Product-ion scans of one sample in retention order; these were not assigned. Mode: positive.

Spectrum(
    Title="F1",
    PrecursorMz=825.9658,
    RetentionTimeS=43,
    mass=[95.0091,175.9876,247.9053,263.9041,265.8984,272.9347,299.9327,337.9084,357.9079,469.9224,579.9407,581.9404,582.9154,583.9307,693.9532,694.9504,695.9488,825.9677],
    relInt=[13,10,9,62,37,12,13,14,20,21,9,54,10,14,51,11,14,999]
)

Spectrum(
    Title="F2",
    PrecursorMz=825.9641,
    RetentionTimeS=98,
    mass=[175.9872,245.8919,247.9301,261.9030,263.9039,265.9002,321.9433,337.8936,449.9094,467.9408,469.9297,581.9321,583.9345,677.9838,693.9017,693.9621,694.9470,825.9682],
    relInt=[10,12,18,12,33,16,12,17,11,14,39,54,15,11,15,40,18,999]
)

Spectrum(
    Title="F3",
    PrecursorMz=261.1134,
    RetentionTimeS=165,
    mass=[75.0119,84.9625,121.1042,131.0018,144.8502,149.0138,152.0109,156.9895,167.0271,169.0163,186.9858,197.0195,199.1009,223.0491,249.1607,250.9466,256.9560,257.0752],
    relInt=[132,187,128,999,126,995,176,154,380,192,156,149,143,329,128,151,155,135]
)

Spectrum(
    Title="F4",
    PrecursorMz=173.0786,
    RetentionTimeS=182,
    mass=[90.9036,91.0284,97.0065,99.0029,108.9147,126.9219,126.9947,128.1049,131.9297,149.9433,150.0227,173.0805],
    relInt=[424,62,184,197,344,104,127,50,75,93,96,999]
)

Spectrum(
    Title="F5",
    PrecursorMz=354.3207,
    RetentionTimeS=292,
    mass=[75.0253,77.0047,79.0226,85.0492,95.0128,97.0010,97.0465,99.0620,111.0645,117.0763,129.0804,135.0829,222.0574,227.1291,254.2360,308.9040,313.2902,331.3050],
    relInt=[602,315,999,353,350,279,387,646,283,364,274,237,399,250,225,314,577,715]
)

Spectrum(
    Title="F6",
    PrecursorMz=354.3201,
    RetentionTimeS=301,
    mass=[75.0253,79.0198,93.0391,95.0152,97.0473,99.0624,101.0403,103.0564,111.0610,113.0277,117.0714,127.0966,131.0887,295.2784,313.2957,331.3027,332.3072,354.3168],
    relInt=[276,999,247,286,207,400,215,340,179,188,454,224,263,204,434,873,329,218]
)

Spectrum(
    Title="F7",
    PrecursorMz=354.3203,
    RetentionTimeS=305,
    mass=[77.0059,79.0210,81.0667,93.0383,95.0850,97.0491,99.0623,99.9411,100.0654,101.0434,107.0563,115.0581,117.0735,131.0886,295.2829,313.2961,327.2283,331.3040],
    relInt=[486,999,202,361,239,306,255,232,224,322,249,328,490,538,540,834,267,473]
)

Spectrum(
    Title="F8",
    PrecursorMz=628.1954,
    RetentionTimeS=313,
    mass=[73.0466,91.0576,167.0562,223.0644,225.0437,226.0440,267.0002,283.0318,285.0107,297.0837,299.0624,300.0634,355.0714,356.0723,359.0309,371.1030,372.1021,429.0931],
    relInt=[237,269,205,560,888,144,131,126,521,132,816,190,999,228,215,602,136,166]
)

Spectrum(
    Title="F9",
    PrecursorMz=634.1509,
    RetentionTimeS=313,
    mass=[225.0559,287.0050,296.8229,301.0658,302.0649,334.3407,357.0718,358.0667,359.0667,475.1855,519.2886,634.1553],
    relInt=[7,12,6,15,10,6,12,7,8,5,6,999]
)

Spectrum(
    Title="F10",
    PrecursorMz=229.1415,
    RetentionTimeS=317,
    mass=[93.0580,95.0572,107.0582,108.0422,109.0835,133.0626,145.0498,153.0481,153.1383,154.0559,161.1060,167.0645,188.0826,189.1090,211.1289,212.1207,214.0987,229.1418],
    relInt=[46,94,55,135,48,47,66,160,98,101,50,217,56,83,766,70,53,999]
)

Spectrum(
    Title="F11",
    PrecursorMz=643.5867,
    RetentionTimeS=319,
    mass=[121.0143,137.0090,138.0083,139.0253,153.0045,155.0200,156.0172,156.9983,171.0147,172.0133,173.0146,391.3070,392.3141,643.5929],
    relInt=[198,364,61,92,438,500,70,43,999,96,53,417,111,817]
)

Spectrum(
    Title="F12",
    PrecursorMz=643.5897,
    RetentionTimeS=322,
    mass=[121.0141,137.0087,138.0091,139.0222,153.0039,154.0054,155.0191,156.0199,171.0144,172.0131,173.0132,391.3083,392.3104,643.5914],
    relInt=[219,328,50,73,365,61,393,47,999,67,59,412,101,723]
)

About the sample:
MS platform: maXis
Run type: blank
Method: LC-MS/MS, qTOF maXis II HD
Title: Pesticide standards on the qTOF Maxis II HD in positive and negative ionisation mode. Collected for the EU project 3D-Plant2Cells
